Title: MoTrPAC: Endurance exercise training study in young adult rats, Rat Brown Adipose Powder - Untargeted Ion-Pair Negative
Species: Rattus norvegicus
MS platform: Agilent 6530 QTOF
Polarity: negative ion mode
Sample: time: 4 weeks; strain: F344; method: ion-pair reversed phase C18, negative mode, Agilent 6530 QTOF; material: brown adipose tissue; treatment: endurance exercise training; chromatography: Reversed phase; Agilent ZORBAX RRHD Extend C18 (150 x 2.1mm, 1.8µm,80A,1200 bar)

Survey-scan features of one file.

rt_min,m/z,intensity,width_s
13.49,503.009,3.0e3,28
13.49,624.038,2.5e3,9
13.49,861.060,2.3e3,15
13.51,619.024,6.6e3,42
13.51,677.034,6.2e3,57
13.51,709.036,5.9e3,51
13.51,605.018,5.7e3,37
13.51,727.035,5.4e3,56
13.51,779.049,4.5e3,37
13.51,573.013,4.5e3,23
13.51,589.019,4.2e3,19
13.51,767.048,4.2e3,49
13.51,801.048,3.8e3,54
13.51,539.011,3.4e3,32
13.51,835.048,3.4e3,33
13.51,813.049,3.3e3,51
13.51,513.013,3.2e3,42
13.51,688.043,3.2e3,38
13.51,642.042,3.1e3,57
13.51,660.039,3.0e3,46
13.51,507.009,2.8e3,34
13.51,632.029,2.8e3,32
13.51,841.060,2.7e3,12
13.51,582.029,2.5e3,49
13.51,640.039,2.4e3,11
13.51,796.052,2.3e3,32
13.51,618.023,2.2e3,29
13.51,362.229,2.1e3,11
13.52,669.030,5.8e3,47
13.52,695.032,5.6e3,56
13.52,645.029,5.6e3,53
13.52,743.041,5.4e3,45
13.52,647.034,5.3e3,39
13.52,697.039,5.3e3,47
13.52,777.043,4.6e3,46
13.52,755.044,4.6e3,24
13.52,751.043,4.3e3,44
13.52,553.014,3.9e3,25
13.52,797.055,3.8e3,27
13.52,807.050,3.7e3,49
13.52,833.057,3.2e3,25
13.52,664.034,3.2e3,8
13.52,658.039,3.2e3,28
13.52,839.055,3.1e3,34
13.52,666.042,2.6e3,10
13.52,622.031,2.3e3,5
13.52,778.057,2.2e3,7
13.52,834.049,2.1e3,13
13.52,822.067,2.0e3,9
13.54,707.036,5.3e3,51
13.54,753.044,5.2e3,50
13.54,725.039,5.1e3,49
13.54,667.028,4.8e3,33
13.54,577.025,4.2e3,64
13.54,567.016,4.0e3,35
13.54,541.006,3.6e3,20
13.54,819.053,3.5e3,43
13.54,280.159,3.2e3,70
13.54,740.045,3.1e3,49
13.54,845.058,3.0e3,26
13.54,485.011,3.0e3,36
13.54,612.032,3.0e3,34
13.54,835.062,2.8e3,5
13.54,712.045,2.8e3,24
13.54,430.997,2.4e3,23
13.54,455.001,2.4e3,8
13.54,449.001,2.4e3,6
13.54,604.036,2.2e3,9
13.54,401.002,2.0e3,15
13.56,715.038,6.5e3,38
13.56,771.047,4.6e3,40
13.56,763.042,4.0e3,54
13.56,760.047,3.3e3,38
13.56,489.007,3.3e3,9
13.56,614.026,3.1e3,19
13.56,575.018,3.1e3,15
13.56,724.045,3.0e3,39
13.56,519.010,3.0e3,9
13.56,831.064,3.0e3,14
13.56,662.038,3.0e3,53
13.56,686.041,2.9e3,29
13.56,806.052,2.8e3,41
13.56,700.039,2.6e3,51
13.56,768.050,2.6e3,16
13.56,750.050,2.6e3,18
13.56,624.025,2.3e3,21
13.56,481.004,2.3e3,5
13.56,885.063,2.2e3,31
13.56,436.997,2.1e3,18
13.57,683.034,5.8e3,44
13.57,747.043,5.2e3,38
13.57,689.037,5.2e3,52
13.57,761.045,5.1e3,43
13.57,737.041,5.1e3,53
13.57,627.029,4.9e3,60
13.57,630.033,3.5e3,42
13.57,547.015,3.4e3,21
13.57,821.055,3.2e3,29
13.57,674.042,3.1e3,36
13.57,656.048,2.9e3,32
